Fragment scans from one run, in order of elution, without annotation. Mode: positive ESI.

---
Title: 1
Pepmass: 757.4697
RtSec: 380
mzs: [124.9998, 184.0736, 185.0779]
intensities: [3, 100, 10]

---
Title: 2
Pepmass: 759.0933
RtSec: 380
mzs: [86.0984, 125.0009, 184.0735, 184.9630, 185.0763, 496.3383, 756.1277, 757.1324]
intensities: [4, 9, 100, 4, 16, 3, 5, 5]

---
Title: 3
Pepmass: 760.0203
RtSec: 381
mzs: [86.0985, 125.0010, 184.0738, 185.0767, 186.0783, 757.1293]
intensities: [4, 8, 100, 36, 5, 5]

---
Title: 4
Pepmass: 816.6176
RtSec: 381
mzs: [184.0741, 758.5667, 816.6183]
intensities: [14, 100, 14]

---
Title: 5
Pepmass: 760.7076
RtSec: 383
mzs: [86.0981, 125.0005, 184.0732, 185.0759, 186.0778, 497.3411, 498.3416, 758.1299]
intensities: [3, 8, 100, 58, 35, 3, 3, 15]

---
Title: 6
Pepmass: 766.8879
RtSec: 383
mzs: [184.0733, 758.5630, 759.5648]
intensities: [20, 100, 5]

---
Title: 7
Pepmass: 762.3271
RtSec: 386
mzs: [184.0734, 185.0763, 186.0777, 187.0805, 746.5689, 747.5696, 748.5727, 758.5662, 759.5662, 760.5669]
intensities: [100, 43, 44, 9, 6, 10, 6, 7, 13, 7]

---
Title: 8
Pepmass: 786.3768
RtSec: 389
mzs: [86.0982, 125.0004, 184.0734, 185.0767, 186.0780, 746.5659, 758.5679, 784.0602]
intensities: [2, 4, 100, 44, 18, 5, 2, 9]

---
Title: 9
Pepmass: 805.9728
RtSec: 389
mzs: [184.0736, 185.0765, 623.4993, 747.4904, 747.5695, 758.5671, 759.5696, 784.5806, 785.5853, 786.5848]
intensities: [85, 5, 9, 8, 44, 4, 5, 83, 100, 29]

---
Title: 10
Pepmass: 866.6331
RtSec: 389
mzs: [184.0735, 808.5815, 866.6335]
intensities: [11, 100, 18]

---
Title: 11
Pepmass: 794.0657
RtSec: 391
mzs: [184.0737, 185.0766, 784.5816, 785.5853, 786.5886, 787.5909]
intensities: [29, 4, 66, 100, 54, 3]

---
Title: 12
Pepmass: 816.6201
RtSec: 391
mzs: [184.0733, 631.5579, 758.5651, 808.5823]
intensities: [21, 3, 100, 9]

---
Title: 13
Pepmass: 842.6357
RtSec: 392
mzs: [184.0738, 784.5800, 842.6331]
intensities: [12, 100, 14]

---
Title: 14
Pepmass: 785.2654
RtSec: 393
mzs: [86.0984, 125.0010, 184.0734, 184.9629, 185.0763, 496.3398, 783.0638]
intensities: [4, 8, 100, 2, 28, 2, 12]

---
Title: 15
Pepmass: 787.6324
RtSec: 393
mzs: [125.0004, 184.0738, 185.0767, 186.0780, 187.0810, 772.5805, 773.5878, 784.5832, 785.0593, 785.5825]
intensities: [3, 100, 46, 33, 5, 14, 11, 14, 6, 17]

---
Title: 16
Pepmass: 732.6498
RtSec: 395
mzs: [86.0982, 125.0003, 184.0733, 185.0762, 714.5952, 730.2521]
intensities: [3, 7, 100, 44, 14, 8]

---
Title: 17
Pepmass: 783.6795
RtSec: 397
mzs: [124.9998, 184.0737, 185.0766, 766.5698, 781.0558]
intensities: [2, 100, 16, 7, 4]

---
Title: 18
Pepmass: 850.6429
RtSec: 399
mzs: [184.0730, 792.5849, 850.6328]
intensities: [13, 100, 24]

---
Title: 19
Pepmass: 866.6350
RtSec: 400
mzs: [184.0734, 808.5822, 866.6306]
intensities: [10, 100, 18]

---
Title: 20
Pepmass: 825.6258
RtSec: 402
mzs: [184.0732, 185.0776, 766.5638, 767.5757, 810.5950, 811.6009, 822.5955, 823.6050]
intensities: [25, 5, 7, 100, 2, 3, 3, 3]

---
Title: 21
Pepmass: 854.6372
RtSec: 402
mzs: [184.0733, 796.5826, 854.6327]
intensities: [11, 100, 24]

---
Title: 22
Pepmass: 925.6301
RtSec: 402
mzs: [184.0740, 731.6028, 925.6314]
intensities: [17, 100, 27]

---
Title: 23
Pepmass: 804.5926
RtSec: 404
mzs: [184.0727, 504.3371, 550.3181, 619.5580, 621.4736, 745.4726, 746.5773, 804.5865]
intensities: [19, 1, 1, 2, 1, 1, 10, 100]

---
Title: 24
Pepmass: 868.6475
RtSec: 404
mzs: [184.0730, 810.5947, 868.6468]
intensities: [11, 100, 15]

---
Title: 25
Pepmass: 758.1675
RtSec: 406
mzs: [125.0007, 184.0740, 185.0770, 740.6105, 756.1675]
intensities: [3, 100, 8, 2, 3]

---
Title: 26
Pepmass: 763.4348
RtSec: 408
mzs: [125.0003, 184.0738, 185.0768, 186.0781, 187.0810, 761.1381]
intensities: [3, 100, 46, 33, 4, 6]

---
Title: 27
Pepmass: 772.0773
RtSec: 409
mzs: [184.0736, 185.0764, 599.5002, 600.4999, 723.4880, 724.4916, 760.5798, 761.5845, 762.5900, 772.0737]
intensities: [100, 5, 5, 3, 7, 5, 48, 39, 4, 8]

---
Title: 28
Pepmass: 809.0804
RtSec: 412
mzs: [184.0736, 185.0770, 750.5122, 760.5809, 761.5847, 782.5605, 783.5659, 787.6032, 788.6049, 809.0785]
intensities: [100, 6, 6, 11, 9, 10, 9, 5, 7, 6]

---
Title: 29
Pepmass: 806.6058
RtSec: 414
mzs: [184.0733, 748.5850, 760.5836, 761.5768, 784.5757, 785.5829, 786.5944]
intensities: [44, 3, 4, 3, 4, 2, 100]

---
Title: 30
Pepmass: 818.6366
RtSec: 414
mzs: [184.0729, 760.5789, 786.5936, 810.5952]
intensities: [34, 79, 5, 100]

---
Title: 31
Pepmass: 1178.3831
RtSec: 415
mzs: [184.0728, 760.5773, 761.5895, 786.5944, 787.5981, 808.5792, 809.5750, 810.5931, 811.6025, 1178.3774]
intensities: [13, 90, 10, 100, 20, 7, 6, 90, 9, 5]

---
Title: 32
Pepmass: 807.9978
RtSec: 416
mzs: [184.0738, 185.0770, 625.5141, 749.5075, 786.5967, 787.6019, 788.6042]
intensities: [47, 5, 3, 3, 77, 100, 38]

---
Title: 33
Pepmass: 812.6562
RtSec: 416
mzs: [125.0001, 184.0737, 185.0770, 186.0784, 809.9915]
intensities: [4, 100, 47, 20, 13]

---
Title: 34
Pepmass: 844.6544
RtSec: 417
mzs: [184.0736, 786.5966, 844.6482]
intensities: [12, 100, 16]

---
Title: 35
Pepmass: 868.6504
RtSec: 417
mzs: [184.0733, 810.5975, 868.6476]
intensities: [11, 100, 17]

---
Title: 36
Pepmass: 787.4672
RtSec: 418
mzs: [86.0982, 125.0007, 184.0733, 184.8501, 184.9632, 185.0760, 524.3684, 525.3719, 604.5333, 785.0717]
intensities: [4, 10, 100, 3, 7, 35, 3, 5, 3, 22]

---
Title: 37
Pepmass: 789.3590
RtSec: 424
mzs: [125.0002, 184.0734, 185.0765, 186.0776, 187.0805, 774.5950, 775.6000, 786.5943, 787.0674, 787.5960]
intensities: [3, 100, 36, 25, 3, 33, 8, 36, 4, 12]

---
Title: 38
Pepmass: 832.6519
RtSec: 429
mzs: [184.0739, 649.5115, 773.5035, 774.5980, 812.6118, 813.6127, 832.6619]
intensities: [17, 7, 8, 100, 10, 3, 12]

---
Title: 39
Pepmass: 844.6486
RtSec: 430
mzs: [184.0737, 786.5972, 844.6470]
intensities: [12, 100, 20]

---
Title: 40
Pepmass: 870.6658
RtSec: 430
mzs: [184.0740, 812.6106, 870.6647]
intensities: [10, 100, 13]

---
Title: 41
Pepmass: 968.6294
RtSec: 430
mzs: [184.0735, 774.5956, 786.6109, 812.6136]
intensities: [10, 100, 4, 17]

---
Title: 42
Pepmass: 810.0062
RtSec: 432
mzs: [184.0735, 750.5204, 786.5941, 787.6122, 788.6049, 789.6065]
intensities: [100, 2, 3, 3, 4, 3]

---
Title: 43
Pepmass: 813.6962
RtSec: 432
mzs: [86.0982, 125.0006, 184.0734, 185.0763, 524.3708, 525.3732, 630.5523, 811.0042]
intensities: [3, 7, 100, 42, 3, 4, 2, 21]

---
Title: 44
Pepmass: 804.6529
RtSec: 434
mzs: [184.0731, 746.5997, 804.6495]
intensities: [16, 100, 27]

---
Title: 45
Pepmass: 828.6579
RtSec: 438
mzs: [184.0733, 770.6019, 828.6473]
intensities: [13, 100, 26]

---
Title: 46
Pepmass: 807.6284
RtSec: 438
mzs: [184.0732, 579.5326, 624.5658, 748.5560, 749.5749, 749.6039, 785.6422, 796.6284, 807.6276]
intensities: [4, 1, 14, 23, 1, 1, 1, 1, 100]

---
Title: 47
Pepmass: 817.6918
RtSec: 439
mzs: [184.0737, 759.5632, 759.6328]
intensities: [25, 4, 100]

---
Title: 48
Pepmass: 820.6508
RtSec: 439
mzs: [184.0734, 762.5978]
intensities: [18, 100]

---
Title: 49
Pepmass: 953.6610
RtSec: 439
mzs: [184.0733, 759.5597, 759.6301, 953.6609]
intensities: [13, 2, 100, 21]

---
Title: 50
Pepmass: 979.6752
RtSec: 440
mzs: [184.0732, 785.6458, 979.6760]
intensities: [12, 100, 21]

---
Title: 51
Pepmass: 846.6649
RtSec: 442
mzs: [184.0736, 788.6105, 846.6607]
intensities: [12, 100, 16]

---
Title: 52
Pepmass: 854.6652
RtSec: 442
mzs: [184.0732, 796.6169, 854.6666]
intensities: [12, 100, 15]

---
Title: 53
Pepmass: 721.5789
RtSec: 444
mzs: [579.5327, 580.5351]
intensities: [11, 100]

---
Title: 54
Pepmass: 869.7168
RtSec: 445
mzs: [184.0737, 811.5798, 811.6635, 869.7148]
intensities: [17, 4, 100, 15]

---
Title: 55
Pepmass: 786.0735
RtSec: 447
mzs: [125.0002, 184.0734, 185.0764, 767.6385]
intensities: [4, 100, 6, 3]

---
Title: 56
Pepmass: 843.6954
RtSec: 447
mzs: [184.0733, 785.5789, 785.6476, 843.6949]
intensities: [19, 2, 100, 15]

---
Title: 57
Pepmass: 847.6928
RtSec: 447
mzs: [184.0736, 788.6126, 789.6142]
intensities: [10, 9, 100]

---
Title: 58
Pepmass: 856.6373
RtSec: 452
mzs: [184.0736, 796.6362, 798.6328, 856.6454]
intensities: [13, 5, 100, 49]

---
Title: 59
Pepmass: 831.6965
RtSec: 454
mzs: [184.0737, 773.6484, 831.6929]
intensities: [27, 100, 55]

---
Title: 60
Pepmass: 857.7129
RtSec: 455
mzs: [184.0736, 798.6324, 799.6567]
intensities: [16, 2, 100]

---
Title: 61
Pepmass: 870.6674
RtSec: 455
mzs: [184.0735, 812.6156, 870.6591]
intensities: [11, 100, 25]

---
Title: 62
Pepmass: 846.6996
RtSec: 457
mzs: [184.0737, 788.6106]
intensities: [11, 100]

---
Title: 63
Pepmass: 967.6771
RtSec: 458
mzs: [184.0736, 773.6484, 967.6758]
intensities: [13, 100, 22]

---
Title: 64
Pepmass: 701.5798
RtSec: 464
mzs: [59.0627, 184.0744, 439.2054, 495.2679, 551.3124, 551.3381, 607.3882]
intensities: [80, 53, 12, 100, 20, 16, 21]

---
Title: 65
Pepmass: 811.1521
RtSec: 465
mzs: [184.0735, 626.5859, 627.5854, 750.5738, 751.5773, 752.5798, 776.6023, 786.5914, 787.6629, 809.6470]
intensities: [100, 9, 29, 8, 45, 25, 6, 5, 16, 26]

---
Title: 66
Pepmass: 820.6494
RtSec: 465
mzs: [184.0735, 761.5558, 761.6188, 762.5950, 791.1254, 813.6865, 820.6478]
intensities: [15, 2, 1, 61, 2, 1, 100]

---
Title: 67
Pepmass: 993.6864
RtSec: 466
mzs: [184.0733, 799.6636, 933.6355, 993.6870]
intensities: [12, 100, 9, 28]

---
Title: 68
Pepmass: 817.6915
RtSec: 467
mzs: [184.0725, 185.0761, 186.0772, 187.0815, 758.5749, 759.5663, 799.6691, 800.6519, 813.6876, 817.6872]
intensities: [14, 6, 5, 1, 1, 20, 3, 1, 1, 100]

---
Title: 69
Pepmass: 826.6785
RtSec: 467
mzs: [184.0731, 185.0766, 264.2686, 616.6052, 628.6022, 646.6097, 767.5509, 768.5646, 808.6627, 814.6794]
intensities: [99, 14, 14, 8, 34, 39, 21, 10, 100, 11]

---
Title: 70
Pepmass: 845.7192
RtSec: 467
mzs: [184.0739, 787.6633, 845.7160]
intensities: [20, 100, 14]

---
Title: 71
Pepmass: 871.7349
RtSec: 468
mzs: [184.0737, 813.6783, 871.7328]
intensities: [17, 100, 13]

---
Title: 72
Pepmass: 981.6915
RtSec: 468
mzs: [184.0735, 787.6643, 981.6910]
intensities: [13, 100, 22]

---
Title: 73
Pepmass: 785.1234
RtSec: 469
mzs: [184.0719, 185.0799]
intensities: [100, 3]

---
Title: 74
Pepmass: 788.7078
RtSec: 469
mzs: [86.0983, 125.0004, 184.0733, 185.0763, 770.6570, 786.1301]
intensities: [3, 6, 100, 41, 17, 11]

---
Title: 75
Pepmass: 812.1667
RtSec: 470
mzs: [184.0735, 750.5709, 751.5758, 776.5920, 777.5956, 787.6634, 788.6661, 809.6445, 810.6458, 812.1598]
intensities: [100, 23, 15, 18, 15, 60, 51, 90, 80, 31]

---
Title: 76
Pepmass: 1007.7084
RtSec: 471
mzs: [184.0733, 813.6796, 1007.7070]
intensities: [12, 100, 20]

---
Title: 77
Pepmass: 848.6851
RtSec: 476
mzs: [184.0733, 789.5999, 789.6685, 790.6294]
intensities: [20, 2, 2, 100]

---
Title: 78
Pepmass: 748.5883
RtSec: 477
mzs: [184.0735, 311.2920, 607.5638]
intensities: [43, 4, 100]

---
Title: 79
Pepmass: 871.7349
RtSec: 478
mzs: [184.0736, 813.6769, 871.7307]
intensities: [17, 100, 13]

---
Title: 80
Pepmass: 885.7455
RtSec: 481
mzs: [184.0727, 827.6911, 885.7422]
intensities: [13, 100, 13]

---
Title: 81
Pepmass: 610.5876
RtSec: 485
mzs: [59.0629, 313.2790, 337.2667, 339.2828, 339.3016, 355.0533, 575.4963, 575.5189]
intensities: [40, 63, 28, 9, 13, 13, 100, 8]

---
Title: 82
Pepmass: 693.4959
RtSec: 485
mzs: [59.0647, 295.1941, 321.2094, 321.2368, 339.2061, 339.2250, 377.2391, 576.5790, 633.4719, 693.4909]
intensities: [6, 9, 45, 3, 2, 3, 9, 10, 69, 100]

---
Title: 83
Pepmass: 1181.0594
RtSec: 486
mzs: [313.2732, 339.2900, 551.4985, 569.5128, 577.5147, 586.5398, 595.5256, 612.5535, 802.6754, 1181.0507]
intensities: [23, 23, 77, 4, 74, 25, 11, 100, 5, 27]

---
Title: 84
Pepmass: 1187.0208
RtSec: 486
mzs: [591.4927, 592.4970, 617.5060, 618.5115, 618.5717, 1187.0137]
intensities: [42, 39, 96, 100, 3, 89]

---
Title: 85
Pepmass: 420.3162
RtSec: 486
mzs: [162.9474, 180.9544, 222.0219, 240.0352, 250.2570, 264.2683, 301.1977, 411.3102, 411.8265, 420.3211]
intensities: [20, 4, 5, 3, 3, 10, 4, 30, 3, 100]

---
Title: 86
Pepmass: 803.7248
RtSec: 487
mzs: [124.9996, 184.0737, 185.0767, 186.0779, 785.6760, 801.1024]
intensities: [3, 100, 35, 14, 8, 4]

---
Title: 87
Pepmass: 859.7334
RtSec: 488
mzs: [184.0737, 801.6780, 859.7316]
intensities: [18, 100, 15]

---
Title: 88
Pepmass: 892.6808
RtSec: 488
mzs: [184.0740, 810.5884, 834.5933, 834.7148, 857.7083, 874.5366, 892.6716]
intensities: [10, 1, 13, 2, 1, 1, 100]

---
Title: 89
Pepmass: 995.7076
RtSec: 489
mzs: [184.0736, 801.6796, 995.7037]
intensities: [13, 100, 24]

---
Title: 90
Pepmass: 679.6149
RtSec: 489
mzs: [59.0637, 60.0653, 603.5883]
intensities: [100, 2, 9]

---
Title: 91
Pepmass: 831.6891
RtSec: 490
mzs: [184.0735, 185.0774, 633.6371, 650.6384, 651.6474, 668.6565, 669.6571, 773.6301, 823.6684, 831.6975]
intensities: [16, 1, 2, 3, 16, 5, 36, 7, 1, 100]

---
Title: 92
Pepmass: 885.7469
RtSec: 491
mzs: [184.0737, 825.6697, 827.6880, 885.7374]
intensities: [12, 8, 100, 17]

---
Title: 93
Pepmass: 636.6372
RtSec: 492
mzs: [59.0631, 264.2688, 337.2749, 339.2850, 578.5912, 601.5139, 618.6134, 619.5051, 619.5335, 636.6373]
intensities: [18, 4, 2, 3, 2, 6, 12, 1, 1, 100]

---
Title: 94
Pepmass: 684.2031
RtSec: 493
mzs: [207.0329, 221.0831, 267.0016, 281.0507, 295.1017, 341.0174, 355.0683, 400.9833, 429.0888, 684.1969]
intensities: [2, 5, 1, 2, 2, 13, 10, 3, 24, 100]

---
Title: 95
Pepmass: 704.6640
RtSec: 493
mzs: [59.0628, 184.0733, 185.0753, 262.2520, 264.2674, 628.6009, 646.6074, 704.6609]
intensities: [10, 5, 1, 1, 1, 4, 1, 100]

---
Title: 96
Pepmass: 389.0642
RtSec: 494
mzs: [116.9688, 134.9803, 195.0366, 371.0549, 389.0650]
intensities: [27, 3, 100, 20, 7]

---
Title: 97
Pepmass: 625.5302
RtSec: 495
mzs: [59.0640, 195.0337, 221.0839, 222.0848, 237.0838, 282.0506, 295.1023, 296.1015, 590.5177, 625.5301]
intensities: [23, 10, 5, 5, 10, 5, 6, 8, 8, 100]

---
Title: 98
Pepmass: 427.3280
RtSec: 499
mzs: [118.9197, 162.9465, 184.0675, 222.0238, 240.0245, 264.2656, 295.2028, 406.3385, 418.3202, 427.3254]
intensities: [2, 13, 1, 3, 1, 12, 2, 1, 23, 100]

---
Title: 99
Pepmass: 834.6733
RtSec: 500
mzs: [184.0717, 361.2741, 474.3692, 614.6276, 632.6262, 693.6119, 776.6457, 805.1342, 815.6887, 834.6657]
intensities: [4, 5, 4, 3, 4, 6, 18, 5, 1, 100]

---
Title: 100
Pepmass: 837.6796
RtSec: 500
mzs: [654.6118, 778.6033, 834.9780, 837.6744]
intensities: [12, 25, 1, 100]

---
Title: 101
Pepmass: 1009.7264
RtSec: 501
mzs: [184.0733, 815.6942, 1009.7209]
intensities: [12, 100, 20]

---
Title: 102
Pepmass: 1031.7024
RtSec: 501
mzs: [308.2936, 609.5148, 654.6095, 778.6046, 837.6753, 1014.7830, 1031.7004]
intensities: [4, 3, 3, 11, 100, 8, 18]

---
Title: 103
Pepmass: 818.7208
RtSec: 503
mzs: [184.0738, 185.0766, 186.0781, 187.0810, 760.5801, 800.6945, 815.6951, 816.0840]
intensities: [100, 37, 24, 3, 50, 7, 3, 3]

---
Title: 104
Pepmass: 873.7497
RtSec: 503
mzs: [184.0739, 815.6954, 873.7495]
intensities: [17, 100, 14]

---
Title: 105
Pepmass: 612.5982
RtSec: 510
mzs: [264.2700, 265.2509, 313.2725, 339.2887, 457.0080, 577.5158, 593.6017, 594.6111, 595.5344, 612.6059]
intensities: [46, 3, 68, 60, 3, 100, 3, 21, 5, 90]

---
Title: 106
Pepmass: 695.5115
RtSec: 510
mzs: [295.1934, 313.2065, 323.2246, 341.2375, 351.2189, 369.2330, 379.2500, 580.5331, 635.4886, 695.5095]
intensities: [9, 2, 16, 4, 1, 2, 3, 29, 39, 100]

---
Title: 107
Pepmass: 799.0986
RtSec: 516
mzs: [59.0629, 184.0739, 217.0179, 393.0336, 411.0470, 587.0631, 605.0740, 799.0981]
intensities: [14, 6, 56, 3, 100, 6, 35, 18]

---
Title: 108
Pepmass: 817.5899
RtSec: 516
mzs: [116.9694, 184.0739, 185.0770, 186.0786, 195.0366, 759.5724, 799.6920, 815.0652, 817.5873]
intensities: [2, 100, 18, 6, 52, 8, 4, 3, 15]

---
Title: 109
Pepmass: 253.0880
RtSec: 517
mzs: [59.0637, 88.9386, 114.9537, 116.9687, 134.9800, 152.9895, 195.0372, 253.0912]
intensities: [43, 3, 2, 68, 6, 2, 100, 11]

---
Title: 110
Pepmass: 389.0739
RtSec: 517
mzs: [116.9682, 134.9789, 195.0362, 371.0534]
intensities: [26, 4, 100, 22]

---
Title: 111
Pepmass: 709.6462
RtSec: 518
mzs: [59.0625, 60.0654, 262.2480, 264.2685, 604.6102, 622.6111, 630.6138, 633.6320, 648.6221, 649.4983]
intensities: [100, 8, 9, 7, 8, 6, 28, 11, 13, 11]

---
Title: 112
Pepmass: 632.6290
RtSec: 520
mzs: [262.2497, 263.2555, 264.2613, 266.2843, 268.2986, 284.2970, 366.3763, 597.5551, 614.6188, 632.6297]
intensities: [2, 3, 2, 13, 2, 2, 1, 2, 27, 100]

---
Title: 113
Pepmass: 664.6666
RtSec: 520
mzs: [59.0636, 278.2855, 279.2881, 280.2911, 606.6086, 628.6235, 629.5300, 646.6360, 647.5444, 664.6673]
intensities: [15, 4, 5, 2, 2, 3, 1, 30, 1, 100]

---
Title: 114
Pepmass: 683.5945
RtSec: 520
mzs: [59.0631, 60.0656, 579.5297, 605.5760, 607.6078, 607.6285, 625.6252, 648.5681, 665.6470, 681.4954]
intensities: [100, 9, 4, 3, 8, 6, 20, 9, 5, 3]

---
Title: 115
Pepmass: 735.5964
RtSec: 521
mzs: [59.0631, 184.0723, 262.2517, 264.2713, 278.2815, 618.6150, 630.6169, 636.6233, 648.6271, 735.5880]
intensities: [3, 6, 4, 5, 5, 32, 14, 12, 6, 100]

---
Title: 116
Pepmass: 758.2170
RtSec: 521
mzs: [147.0645, 184.0735, 221.0846, 281.0503, 341.0165, 355.0698, 415.0336, 429.0882, 503.1080, 758.2184]
intensities: [2, 27, 4, 14, 7, 5, 5, 8, 13, 100]

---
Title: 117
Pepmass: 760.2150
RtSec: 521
mzs: [184.0731, 281.0524, 282.0532, 283.0465, 372.0588, 416.0362, 431.0852, 504.1085, 505.1071, 760.2140]
intensities: [35, 7, 3, 4, 4, 3, 5, 3, 8, 100]

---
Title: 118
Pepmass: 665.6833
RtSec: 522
mzs: [59.0627, 266.2766, 278.2887, 279.2862, 588.0505, 629.6401, 630.5353, 647.6445, 648.5442, 648.6218]
intensities: [60, 11, 14, 9, 14, 11, 10, 100, 22, 26]

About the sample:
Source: Homo sapiens
This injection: material: fasted plasma; method: positive mode QTOF; clinical group: bipolar disorder (type I)
Data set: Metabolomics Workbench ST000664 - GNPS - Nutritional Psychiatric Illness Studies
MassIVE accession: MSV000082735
